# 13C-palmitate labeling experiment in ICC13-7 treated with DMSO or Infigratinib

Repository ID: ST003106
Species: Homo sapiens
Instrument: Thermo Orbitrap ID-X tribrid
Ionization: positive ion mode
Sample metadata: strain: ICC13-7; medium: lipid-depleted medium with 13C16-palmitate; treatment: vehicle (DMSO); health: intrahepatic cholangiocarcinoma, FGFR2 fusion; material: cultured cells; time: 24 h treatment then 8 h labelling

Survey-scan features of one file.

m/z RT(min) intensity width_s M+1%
415.254 14.07 1.3e3 40 -
376.147 14.07 1.3e3 34 -
406.965 14.07 1.2e3 30 -
432.013 14.15 1.7e4 35 13
409.988 14.15 9.8e3 25 -
431.017 14.15 8.6e3 40 -
405.108 14.15 1.8e3 81 -
420.226 14.15 1.7e3 20 -
417.376 14.15 1.6e3 72 -
437.079 14.24 7.0e3 15 -
404.112 14.24 4.3e3 25 -
402.950 14.24 2.7e3 25 -
439.676 14.24 2.7e3 30 -
423.046 14.24 1.9e3 25 -
404.214 14.24 1.7e3 25 -
202.078 14.24 1.1e3 179 -
414.921 14.33 1.7e3 35 -
414.187 14.33 1.4e3 40 -
405.010 14.49 2.3e6 19 11
422.036 14.49 3.1e5 19 11
426.991 14.49 5.0e4 19 8
431.006 14.49 1.2e4 19 -
406.007 14.49 1.2e4 19 -
307.033 14.49 2.6e3 19 -
274.972 14.49 2.3e3 19 -
404.707 14.49 1.9e3 20 -
292.982 14.49 1.1e3 24 -
438.118 14.57 5.1e3 20 40
420.173 14.57 2.3e3 25 -
410.123 14.57 2.3e3 50 -
405.162 14.65 2.2e4 25 -
405.014 14.65 1.9e4 25 35
427.143 14.65 2.3e3 24 -
